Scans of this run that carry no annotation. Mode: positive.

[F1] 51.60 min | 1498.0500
mz,intensity
669.5740,100
792.5142,68
728.7168,65
749.4602,63
1439.0792,48
806.6514,43
877.5494,39
1092.0253,35
739.7089,31
1466.5725,30
875.7773,29
758.7637,28
1480.2804,28
561.7123,27
551.4951,23
708.5538,21
1159.9468,20
892.1929,18

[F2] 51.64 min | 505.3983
mz,intensity
487.5018,100
460.4337,74
417.0987,50
283.0899,48
488.4951,38
281.0708,30
282.0672,27
489.2097,22
469.5117,19
407.3654,15
445.4380,14
497.5179,14
447.3747,12
442.3740,11
266.1373,10
223.1400,8
450.2197,8
221.0755,7

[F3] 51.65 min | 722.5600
mz,intensity
184.0726,100
185.0762,25
186.0769,11
124.9994,3
146.9813,1

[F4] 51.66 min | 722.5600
mz,intensity
183.9776,100
184.9619,32
598.5577,18
186.0063,14
362.2418,10
364.2084,9
704.6295,4
677.6469,3
705.5432,3
359.2541,3
624.5992,2
659.6448,2
597.6627,1
498.4023,1
497.3877,1
676.7957,1

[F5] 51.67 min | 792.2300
mz,intensity
183.9993,100
651.5846,40
185.0024,15
650.5839,12
551.3639,12
606.6372,9
550.3598,6
612.6200,4
773.6418,2
749.5999,2
552.4517,2
186.0052,2
373.1640,2
774.5686,2
480.4008,2
481.3530,2
264.2350,1
605.7141,1

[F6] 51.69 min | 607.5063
mz,intensity
279.2699,100
551.4758,32
589.5857,26
267.2917,11
495.3318,8
590.6031,8
309.2638,6
261.2932,6
265.2552,5
547.5033,5
291.2798,5
185.1758,5
572.4268,5
413.4425,4
266.2839,4
293.3140,4
549.4623,4
280.0764,4

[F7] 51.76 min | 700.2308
mz,intensity
371.0621,100
445.0776,91
355.0050,50
429.0682,23
519.2552,17
223.0576,13
280.9683,7
266.9543,7
206.9499,7
681.8045,6
682.6428,6
341.0452,5
503.1624,5
641.5533,4
297.0446,4
593.1940,3
559.5707,3
371.9196,2

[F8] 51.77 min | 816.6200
mz,intensity
183.9967,100
631.5759,79
758.6661,25
675.5627,25
798.6471,23
550.3243,14
651.1541,6
756.5621,5
506.3723,5
578.9988,5
184.8879,4
732.6565,4
757.5585,3
773.4614,3
630.5902,3
504.9765,3
629.6074,2
724.4332,2

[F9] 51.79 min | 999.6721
mz,intensity
936.6643,100
718.4668,19
967.6942,16
935.7688,9
468.3342,8
981.9779,7
904.5657,5
602.4247,3
311.2957,3
686.4053,3
384.2855,3
373.0499,3
685.6208,3
964.9031,3
706.5540,2
721.7543,2
697.6122,2
942.4646,2

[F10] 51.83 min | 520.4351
mz,intensity
475.4272,100
503.3177,20
504.1795,18
281.0590,9
296.9967,7
338.8695,7
282.0855,7
474.7870,6
501.5251,5
457.3623,3
390.3782,3
280.3044,2
447.3185,2
371.1918,2
184.2297,2
443.1703,2
476.2920,2
460.2752,2

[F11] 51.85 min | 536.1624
mz,intensity
299.0607,100
281.0501,75
149.0443,57
415.0353,44
344.9752,23
359.0274,15
167.0547,13
221.0835,12
223.0626,11
341.0166,10
239.0939,6
326.9645,6
225.0420,4
147.0650,4
355.0689,3
503.1057,2
297.0809,1
283.0290,1

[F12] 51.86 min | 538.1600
mz,intensity
301.0576,100
149.0442,90
299.0605,77
417.0332,77
283.0471,70
281.0500,61
300.0612,39
346.9728,31
282.0504,29
151.0410,23
361.0244,21
167.0546,19
221.0834,14
223.0637,13
343.0143,12
344.9745,12
416.0345,12
150.0428,10

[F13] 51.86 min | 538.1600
mz,intensity
521.1456,100
505.1391,43
283.0216,14
281.0184,10
282.0208,5
520.2634,5
504.2033,2
522.0189,2

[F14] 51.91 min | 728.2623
mz,intensity
669.5167,100
629.5513,95
630.5280,65
487.2537,37
668.5370,23
545.4624,15
547.5244,13
488.2158,10
607.5338,9
710.6104,8
608.6407,7
548.5826,5
565.6151,5
709.6863,5
445.1277,4
546.6356,4
601.6149,4
371.1225,4

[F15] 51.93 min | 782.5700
mz,intensity
184.0374,100
722.5789,26
723.5712,13
598.6193,4
721.7207,3
599.6261,2
564.3647,1
526.4604,1
641.6819,1
597.5490,1

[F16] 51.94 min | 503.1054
mz,intensity
149.0442,100
299.0605,70
281.0500,57
344.9749,50
415.0352,28
167.0546,22
221.0832,19
359.0268,18
326.9647,13
341.0160,11
239.0934,9
147.0652,7
264.2692,2
283.0272,2
184.0701,2
324.9865,2
342.9929,1
107.1345,1

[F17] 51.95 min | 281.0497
mz,intensity
263.1744,100
245.2542,18
137.1344,15
235.2807,14
239.2046,13
264.2180,8
262.1910,8
238.2334,7
265.0363,7
138.9434,7
165.1230,7
253.1879,6
125.1447,6
225.1989,6
207.0988,5
223.1307,5
159.1926,5
155.1015,4

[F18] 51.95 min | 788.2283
mz,intensity
184.0723,100
185.0760,24
186.0768,17
120.9656,9
647.4966,7
164.0073,7
124.9992,6
625.5167,3
104.1067,2
367.1934,2
187.0799,2
368.1958,2
98.9839,2
95.0854,1

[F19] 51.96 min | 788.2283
mz,intensity
745.5396,100
647.5813,95
184.0386,52
603.6376,31
355.0588,19
744.6757,18
371.0876,18
185.0053,14
729.6533,10
186.0898,9
665.6396,9
769.7542,6
770.7029,5
429.1623,5
267.0174,4
445.2341,3
646.5468,3
746.5106,3

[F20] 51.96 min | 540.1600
mz,intensity
301.0575,100
283.0470,72
149.0442,67
419.0308,59
151.0409,47
303.0552,39
302.0578,35
285.0440,27
299.0598,25
284.0475,24
300.0611,24
417.0322,23
282.0503,21
281.0496,20
346.9727,19
348.9697,19
418.0330,16
150.0430,15

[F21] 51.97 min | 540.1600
mz,intensity
523.1027,100
507.1438,38
283.0448,12
285.0544,6
284.0537,5
523.7767,4
506.3798,4
282.0288,3
281.0432,2
521.6149,1
507.9428,1

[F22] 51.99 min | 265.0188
mz,intensity
247.2727,100
204.9724,25
209.1438,19
177.1742,17
246.2891,17
207.0847,15
229.2182,15
151.1688,14
163.0351,10
149.1313,9
164.0354,9
161.0386,9
173.0800,8
248.1573,8
124.0683,8
203.1559,8
167.0126,8
127.1178,7

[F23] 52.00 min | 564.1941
mz,intensity
346.1758,100
546.5930,79
547.4022,56
445.0366,52
545.5899,45
519.3914,29
423.2939,14
446.1746,12
466.4989,9
282.3109,9
476.0963,8
434.2610,8
281.1099,7
504.4930,6
253.1555,6
489.5754,6
518.4652,6
487.1494,6

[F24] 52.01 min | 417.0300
mz,intensity
328.9782,100
327.0020,24
399.3916,20
372.3754,16
328.0063,15
371.3714,15
329.9313,10
398.4658,8
347.0031,6
401.1163,5
296.3168,4
275.2322,3
359.3477,3
357.2257,3
270.2008,3
355.1183,3
345.7852,3
257.2229,3

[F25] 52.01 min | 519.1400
mz,intensity
299.0604,100
281.0498,74
149.0441,64
344.9747,32
415.0347,28
359.0269,12
167.0547,11
221.0826,10
341.0158,9
326.9643,7
223.0620,6
239.0931,5
225.0413,5
100.1121,3
147.0648,2
377.8412,2
331.3926,2
398.3109,2

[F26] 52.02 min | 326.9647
mz,intensity
326.9639,100
98.9840,5
311.9401,2
296.9135,1
233.0355,1

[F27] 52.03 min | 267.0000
mz,intensity
169.0855,100
98.9842,83
127.0104,58
250.9692,52
106.8512,47

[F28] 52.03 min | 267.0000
mz,intensity
249.0642,100
211.1056,38
169.0944,31
207.1075,24
213.2059,14
155.0688,13
239.1495,13
151.1479,13
197.1638,12
123.1024,11
193.2076,11
231.2296,10
195.1071,10
191.1026,9
185.1960,8
203.2252,8
179.1280,7
209.1227,6

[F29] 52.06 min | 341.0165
mz,intensity
325.0045,100
326.1077,59
281.2451,22
285.3524,15
299.3624,13
322.3772,12
296.2814,10
277.2561,9
123.1361,7
267.2293,6
265.2520,5
181.1622,5
263.2888,5
327.0139,4
139.1248,4
283.2607,4
305.3584,3
264.3338,3

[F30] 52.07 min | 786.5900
mz,intensity
184.0228,100
184.9948,28
743.4994,11
185.9910,7
645.5420,4
367.2186,2
727.6398,2
726.4792,1
768.7555,1

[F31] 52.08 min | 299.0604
mz,intensity
151.0400,100
126.9118,99
285.7880,99
147.0997,91
104.0868,88
257.1422,88

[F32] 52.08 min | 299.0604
mz,intensity
281.2949,100
239.1580,46
199.2138,30
282.2788,30
271.2844,17
253.2967,16
283.2307,14
265.2181,14
225.2004,13
137.0506,11
254.0229,8
211.0005,8
268.9219,8
285.3308,8
263.3017,8
255.3076,7
141.1345,7
268.2289,6

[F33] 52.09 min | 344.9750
mz,intensity
327.3274,100
303.1318,36
328.3177,27
282.2752,25
299.3317,22
300.2272,20
271.2334,17
326.2457,12
329.0984,10
203.1893,10
245.1115,9
261.2693,8
313.2551,8
285.2534,8
215.1717,8
232.0567,8
275.3316,8
226.7491,7

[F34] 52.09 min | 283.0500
mz,intensity
283.0472,100
267.0157,1
266.0192,1

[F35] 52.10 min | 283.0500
mz,intensity
265.1519,100
247.1964,24
223.1616,22
267.0920,13
227.1366,12
219.2144,9
268.1383,9
237.2047,7
179.1018,6
151.1298,6
240.0860,5
114.0483,5
239.1221,4
175.1490,4
209.1721,4
113.0655,3
241.1691,3
210.1911,3

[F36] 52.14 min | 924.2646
mz,intensity
889.2983,100
906.9995,30
864.4836,25
445.3357,21
906.3097,19
519.2682,18
478.4487,16
739.7418,16
841.0840,16
887.8326,16
341.1069,15
810.7555,13
664.7712,13
642.2652,13
804.6794,12
600.3059,12
355.1086,12
552.6716,11

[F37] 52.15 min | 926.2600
mz,intensity
891.2001,100
780.6132,51
908.9202,43
812.7113,23
429.1793,21
865.0629,20
357.1807,20
806.9064,14
867.7552,11
894.6720,11
791.8434,10
356.1786,10
598.4470,10
765.6011,10
270.1761,9
881.6428,8
727.7673,8
601.6932,8

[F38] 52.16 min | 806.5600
mz,intensity
747.5287,100
184.0087,20
623.5292,19
746.5908,9
748.5167,8
788.6637,2
665.5466,1

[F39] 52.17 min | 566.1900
mz,intensity
521.3850,100
311.1350,90
548.5798,72
372.0946,32
531.4772,25
506.2379,24
549.4389,18
239.2140,17
547.6360,12
284.2822,12
314.3529,11
489.0272,10
475.4610,10
443.3941,10
459.3551,9
156.9180,8
320.2054,7
300.0831,7

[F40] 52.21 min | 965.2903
mz,intensity
948.0836,100
947.0511,98
675.6567,53
902.9341,46
818.7698,41
705.6812,38
877.8699,32
948.8322,30
921.9293,29
835.3402,27
837.7617,27
554.6436,26
880.1888,25
625.9423,25
709.2362,24
656.4631,24
782.6395,24
905.8035,23

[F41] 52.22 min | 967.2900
mz,intensity
949.5204,100
683.5179,29
939.7205,28
908.2555,26
835.5350,24
623.6824,20
921.3414,20
591.6711,20
853.7156,18
882.6688,17
806.7750,17
780.7748,16
759.8777,16
417.3092,16
378.2180,16
906.9346,15
601.5956,15
849.5283,15

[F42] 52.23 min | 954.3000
mz,intensity
429.1526,100
430.2006,73
891.4391,46
431.1171,39
355.1599,36
357.0839,30
890.5142,25
612.5630,23
653.1549,21
923.4711,18
798.7014,18
769.6653,17
356.1147,17
266.9763,17
935.7471,16
503.2005,16
373.2646,16
895.6970,16

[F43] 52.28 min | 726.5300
mz,intensity
365.2876,100
364.3196,70
366.2562,52
708.6047,35
362.3434,31
363.3487,25
361.3150,17
707.6490,2
667.5634,2
681.4879,2
585.5853,2
267.3074,2
266.3162,2
709.3027,2
666.6791,1
367.0418,1

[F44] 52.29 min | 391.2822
mz,intensity
391.2780,100
293.3015,99
149.0225,47
292.2989,13
109.1010,3
95.0850,3
148.9902,2
143.1064,2
313.9875,2
251.9099,1
233.2552,1
313.9440,1
103.0347,1

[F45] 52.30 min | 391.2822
mz,intensity
279.1090,100
148.9611,97
113.0660,32
261.0365,24
166.9642,22
292.2568,10
293.3032,8
373.3066,8
374.2157,2
346.2857,2
233.0171,1
247.1405,1
328.2462,1
289.1411,1
333.1990,1
259.8382,1

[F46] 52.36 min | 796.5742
mz,intensity
753.5167,100
184.0174,87
655.5675,24
673.5885,11
737.5106,8
412.2752,5
764.5858,4
505.2913,3
778.5879,3
754.6831,2
487.2919,2
185.0189,2
510.3936,2
526.3288,1

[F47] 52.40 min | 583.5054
mz,intensity
279.2422,100
565.5455,33
285.2314,18
269.2216,16
491.4901,14
203.1983,8
520.4816,8
277.3369,8
267.1509,7
509.4510,6
287.2590,6
493.5925,5
145.0916,5
271.1642,5
189.1308,5
538.4314,4
255.2399,4
305.2755,4

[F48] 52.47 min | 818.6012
mz,intensity
184.0075,100
677.5747,36
759.5453,36
633.6035,12
635.5249,9
800.6785,5
758.7833,4
799.6602,2
760.5714,2
185.0060,2
508.4256,2
733.5676,2
550.3408,1
734.6394,1

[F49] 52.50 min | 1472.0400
mz,intensity
766.6472,100
706.6252,100
720.6300,49
949.7963,16
873.5941,16
780.7946,13
855.8700,11
730.6814,10
1058.0649,10
1454.5681,10
1058.7594,10
1046.9700,9
1330.9130,7
963.5828,7
809.7869,7
1349.3228,6
747.5537,5
1412.9482,5

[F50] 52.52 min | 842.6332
mz,intensity
657.6530,100
784.6368,71
783.5813,26
824.5793,16
782.6069,16
656.6456,12
655.6915,10
701.6377,8
184.0889,7
825.5833,5
659.6335,3
658.7282,3
779.7372,3
806.6257,2
603.7043,2
586.4195,2
786.5527,1
810.6409,1

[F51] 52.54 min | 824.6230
mz,intensity
766.6254,100
806.6298,59
184.0013,54
765.5983,41
639.7015,26
764.6494,16
683.6733,15
742.7145,12
761.4774,11
781.5598,9
184.9838,9
743.9166,8
779.6672,8
630.7236,8
788.7205,7
585.4833,7
763.8435,7
559.3954,7

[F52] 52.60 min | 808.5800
mz,intensity
184.0510,100
748.5718,32
749.5869,15
750.6848,6
624.6102,5
625.6036,3
747.6144,3
623.6695,2
667.7186,2
185.0423,1
790.7638,1

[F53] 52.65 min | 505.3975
mz,intensity
487.5251,100
460.3596,61
283.0511,45
417.1546,36
281.1170,26
282.0562,23
488.7034,21
221.1034,20
442.4189,19
496.9236,15
431.4477,15
448.7512,15
341.0549,14
223.2207,13
309.2195,12
365.4008,10
422.2119,10
375.2431,10

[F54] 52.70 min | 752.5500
mz,intensity
391.2917,100
365.2877,93
364.2872,71
390.3149,67
734.6265,66
392.2842,57
388.3263,50
366.2753,47
611.6136,39
389.3177,38
362.3028,27
387.3154,25
363.3066,18
583.5608,14
361.3131,13
733.7618,8
610.6360,5
392.9095,3

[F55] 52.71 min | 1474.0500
mz,intensity
716.5640,100
758.7465,81
768.6444,34
742.8971,24
767.8231,20
875.6260,14
746.6138,12
1125.9592,11
890.4821,10
873.4833,10
766.7607,10
732.6969,9
891.6523,8
692.6664,6
707.4454,6
754.6573,6
1438.3163,6
772.6420,6

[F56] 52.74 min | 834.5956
mz,intensity
184.0151,100
774.5353,66
775.5466,26
649.5553,20
650.5858,11
773.5599,8
747.5300,7
816.6426,7
651.5433,5
776.6207,5
355.1323,4
356.0948,3
357.0317,3
815.6223,3
627.5895,2
207.9108,2
788.6631,2
771.8573,2

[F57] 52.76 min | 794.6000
mz,intensity
183.9968,100
735.5239,17
184.9819,16
653.5908,13
611.6143,4
185.9489,4
527.3162,3
553.3568,2
508.4989,2
652.6348,2
526.4404,2
734.7609,1
528.3757,1
554.4758,1
776.5996,1
651.6354,1
552.4170,1

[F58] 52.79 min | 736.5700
mz,intensity
184.0724,100
185.0760,24
186.0767,10
124.9993,3

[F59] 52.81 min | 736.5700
mz,intensity
184.0319,100
185.0054,29
186.0028,11
497.3409,2
498.4321,1

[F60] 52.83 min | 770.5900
mz,intensity
184.0339,100
727.5248,50
185.0269,24
711.5845,15
629.5929,11
186.0443,9
710.6016,7
770.5946,5
647.6251,5
386.2927,3
587.5676,2
505.3087,2
586.6442,2
752.6891,1
487.3536,1
483.5267,1

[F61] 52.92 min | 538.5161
mz,intensity
149.0443,100
301.0577,86
299.0607,74
283.0478,63
281.0502,54
417.0340,49
300.0618,35
346.9729,34
282.0511,28
167.0545,23
264.2672,20
151.0410,17
344.9749,16
361.0232,15
343.0143,13
184.0726,12
221.0826,12
223.0686,12

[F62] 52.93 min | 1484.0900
mz,intensity
736.7189,100
734.5936,88
750.6809,85
748.6454,69
749.6232,56
768.6885,50
753.5515,50
716.7058,43
718.6643,36
764.7123,30
1119.1287,28
756.5098,25
735.4348,24
763.6923,23
746.7000,19
692.6607,18
694.8048,17
761.7015,16

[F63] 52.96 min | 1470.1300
mz,intensity
735.6671,100
734.6567,58
736.6489,58
749.6576,14
750.6196,8
748.6620,7
918.7501,6
1411.1691,5
919.8176,5
917.7980,2
820.7828,2
821.7197,1
737.7513,1

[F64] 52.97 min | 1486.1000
mz,intensity
718.6732,100
768.7023,64
1120.8373,47
752.4562,38
769.7910,31
754.7505,24
1119.1031,21
934.7697,17
748.8674,16
732.7223,15
1427.2733,13
756.6655,12
766.6130,12
951.8057,12
755.6910,12
782.5444,11
1425.2491,11
719.8282,10

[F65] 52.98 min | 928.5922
mz,intensity
910.7358,100
734.6494,89
604.7244,58
868.7876,50
586.6165,33
869.8604,32
671.8564,26
893.1104,24
760.6023,23
646.3450,22
911.5469,20
852.7908,20
554.5782,18
745.8535,18
818.0219,18
480.4692,18
748.6683,17
405.3420,17

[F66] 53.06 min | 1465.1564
mz,intensity
917.7112,100
734.6107,79
731.6267,64
748.6935,9
917.0837,7
745.6952,4
732.6616,2
918.6980,2
914.7426,2
837.7008,2
1406.2653,1
713.7190,1

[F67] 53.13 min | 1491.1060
mz,intensity
758.5917,100
757.5944,68
734.6125,58
756.5922,41
748.6302,12
698.6007,12
697.5263,9
574.5027,9
573.5046,8
772.6083,8
699.5306,7
749.6417,7
1433.2236,5
750.6952,4
917.8165,3
941.7053,3
575.4962,3
759.5148,3

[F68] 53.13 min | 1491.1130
mz,intensity
146.9812,100
573.4831,62
697.4739,47
574.4860,42
698.4774,42
756.5471,39
757.5510,35
551.5005,26
552.5037,21
184.0725,20
198.0875,10
1298.5126,4
441.2382,4
147.9840,3
442.2407,2
309.2473,2
249.7420,2
316.0862,1

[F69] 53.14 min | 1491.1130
mz,intensity
756.6073,100
757.6021,98
697.5616,20
698.5481,17
573.5153,16
574.5306,11
748.6721,10
749.6577,9
551.6031,4
758.2032,4
552.5393,3
1432.2157,2
758.9719,1

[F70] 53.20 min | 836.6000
mz,intensity
184.0235,100
185.0181,17
651.6053,14
185.9669,3
371.0843,2
431.1809,2
445.0847,2
776.6212,2
525.3297,2
429.1013,2
446.2221,2
355.0399,2
341.1115,2
447.1344,2
373.0980,1
775.7111,1
551.4187,1
524.3883,1

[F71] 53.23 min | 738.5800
mz,intensity
184.0725,100
186.0769,49
185.0761,46
187.0804,11
124.9994,8
127.0035,3
118.0495,3
98.9838,2
188.0816,2
126.0030,1
104.1067,1

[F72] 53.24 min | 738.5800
mz,intensity
183.9919,100
185.9910,53
184.9890,48
186.9938,15
679.4948,12
695.4689,4
188.1136,2
474.3265,2
499.3464,2
498.4004,2
720.5022,2
500.3706,2
603.6152,2
456.3847,1
378.2816,1

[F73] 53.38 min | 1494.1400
mz,intensity
760.6205,100
734.6245,95
774.6428,16
748.6527,15
759.6360,10
735.5602,8
1435.1951,8
758.6389,6
917.6877,6
943.7231,6
736.5908,3
757.6450,2
761.6074,2
845.8052,1
749.6698,1
819.7587,1
1127.9683,1
773.6769,1

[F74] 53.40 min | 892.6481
mz,intensity
834.6718,100
756.5862,95
874.7950,66
707.6899,58
892.6499,51
857.7729,28
593.7615,25
697.9247,22
811.9221,20
875.7505,19
627.7261,19
757.4163,18
836.4524,18
636.3826,17
564.2983,16
718.6423,16
829.7384,15
619.4760,15

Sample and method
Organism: Mus musculus
Acquired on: LTQ Orbitrap Velos
Material: lung
Time: 1 days
Method: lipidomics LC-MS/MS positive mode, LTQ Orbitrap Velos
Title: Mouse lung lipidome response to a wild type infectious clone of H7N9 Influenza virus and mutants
